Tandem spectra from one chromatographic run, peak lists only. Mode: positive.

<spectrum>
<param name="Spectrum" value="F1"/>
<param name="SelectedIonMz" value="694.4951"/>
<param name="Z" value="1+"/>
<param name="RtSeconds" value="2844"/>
<x>677.7128 676.7626 675.8157 649.6781 638.5717 637.5944 636.6924 635.7804 634.7830 633.8570 607.5535 582.5769 184.0941</x>
<I>7 19 11 5 11 13 8 4 7 4 100 7 15</I>
</spectrum>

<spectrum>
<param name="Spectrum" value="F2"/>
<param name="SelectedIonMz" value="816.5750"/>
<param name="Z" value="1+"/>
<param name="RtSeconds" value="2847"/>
<x>799.7480 798.8373 782.9138 782.1958 780.8418 758.8561 704.8024 631.8558 599.7975 575.7153 210.1860 184.0997</x>
<I>12 69 24 8 7 6 7 36 5 4 100 14</I>
</spectrum>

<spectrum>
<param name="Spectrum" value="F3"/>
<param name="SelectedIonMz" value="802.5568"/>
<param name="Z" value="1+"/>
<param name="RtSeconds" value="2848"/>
<x>785.7821 784.7916 768.9924 759.7695 743.7162 742.7235 717.7483 715.6810 690.7230 689.8718 661.8206 648.6495 643.7435 617.8033 608.6547 607.5341 521.5676 463.4877 196.8808 196.1805 195.0885 184.1770</x>
<I>10 95 11 8 7 8 6 9 17 11 13 7 5 16 6 6 5 5 11 100 39 50</I>
</spectrum>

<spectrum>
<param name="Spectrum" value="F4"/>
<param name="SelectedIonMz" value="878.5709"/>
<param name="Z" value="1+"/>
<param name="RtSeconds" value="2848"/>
<x>861.8531 860.8553 860.0070 844.9708 843.0182 826.0557 820.7723 819.7725 819.0729 804.8853 802.9885 793.8424 791.6710 766.7860 740.2316 623.5980 615.7551 601.7316 575.6736 573.6923 305.2048 287.0481</x>
<I>22 66 9 11 12 12 9 11 19 9 15 15 12 20 9 9 14 11 10 10 13 100</I>
</spectrum>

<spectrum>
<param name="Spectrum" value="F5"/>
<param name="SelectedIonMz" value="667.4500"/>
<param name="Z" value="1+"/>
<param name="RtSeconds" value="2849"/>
<x>667.4493 621.3332 607.5253 593.5020 565.2698 555.2487 537.2350 535.4636 509.2077 481.1781 453.1469 377.1147 340.3258 321.0513 311.2930 116.1069</x>
<I>4 100 10 5 68 8 5 9 67 4 8 14 4 8 4 7</I>
</spectrum>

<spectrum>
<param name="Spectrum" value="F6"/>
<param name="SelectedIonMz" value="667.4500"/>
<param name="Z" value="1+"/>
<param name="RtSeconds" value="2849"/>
<x>649.7692 648.8043 621.5547 611.4996 609.7938 608.6591 607.7174 565.4929 555.3454</x>
<I>12 4 100 64 10 6 9 8 4</I>
</spectrum>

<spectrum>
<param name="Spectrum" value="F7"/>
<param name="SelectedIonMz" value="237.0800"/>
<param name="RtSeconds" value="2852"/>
<x>237.0831 195.0359 134.9785 116.9680</x>
<I>5 100 11 95</I>
</spectrum>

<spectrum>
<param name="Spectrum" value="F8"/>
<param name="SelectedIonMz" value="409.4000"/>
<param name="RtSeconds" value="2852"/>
<x>321.3899 283.3360 249.1599 241.3040 205.2406 181.2054 177.1905 167.1973 165.1793 163.1935 157.1695 153.1940 149.1803 137.1816 129.0901 125.1635 123.1557 121.1466 109.1473 97.1283 95.1165</x>
<I>13 22 13 16 29 61 24 25 29 34 38 23 22 100 14 33 87 22 37 21 46</I>
</spectrum>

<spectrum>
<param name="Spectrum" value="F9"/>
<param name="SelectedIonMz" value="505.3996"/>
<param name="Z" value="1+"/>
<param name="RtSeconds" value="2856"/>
<x>488.4976 487.5780 469.7074 460.5237 459.5476 449.4557 445.5144</x>
<I>8 100 7 5 6 23 6</I>
</spectrum>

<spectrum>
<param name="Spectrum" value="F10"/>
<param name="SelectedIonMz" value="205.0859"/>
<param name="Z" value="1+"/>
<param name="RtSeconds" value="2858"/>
<x>195.0307 177.2087 164.1673 149.1002 135.1445</x>
<I>4 9 7 71 100</I>
</spectrum>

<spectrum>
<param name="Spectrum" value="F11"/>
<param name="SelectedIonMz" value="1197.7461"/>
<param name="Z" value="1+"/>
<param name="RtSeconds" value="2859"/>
<x>1180.2307 1140.0670 1136.9728 1110.9082 1085.4904 1076.1638 1068.3728 1056.7209 923.9041 907.2472 887.6361 857.5597 806.1891 801.9659 774.9760 768.0642 764.1018 713.5489 679.9955 603.8961 584.4499 532.2171</x>
<I>100 40 92 27 43 30 27 53 58 27 52 28 33 56 37 22 34 57 33 39 26 43</I>
</spectrum>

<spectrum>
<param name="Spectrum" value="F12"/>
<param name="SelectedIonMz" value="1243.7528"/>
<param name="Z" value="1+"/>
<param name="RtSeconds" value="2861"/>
<x>1226.9700 1226.0409 1212.1724 1210.2972 1208.0491 1198.0992 1196.6384 1132.2971 1131.2365 1041.0137 971.7444 970.6233 961.0673 930.8958 929.8511 786.0737 777.7710 749.7119 729.6996 725.9401 716.7166 337.3227</x>
<I>22 100 30 12 11 10 20 20 20 14 20 12 12 70 12 11 13 11 13 10 14 13</I>
</spectrum>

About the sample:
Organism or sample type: Homo sapiens
Mass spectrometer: LTQ Orbitrap Velos
Study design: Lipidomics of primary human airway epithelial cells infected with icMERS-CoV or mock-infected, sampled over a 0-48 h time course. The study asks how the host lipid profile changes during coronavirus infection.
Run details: time: 24 h; method: lipidomics LC-MS/MS positive mode, HSS T3 column, LTQ Orbitrap Velos; treatment: mock infection; material: primary human airway epithelial cells
Data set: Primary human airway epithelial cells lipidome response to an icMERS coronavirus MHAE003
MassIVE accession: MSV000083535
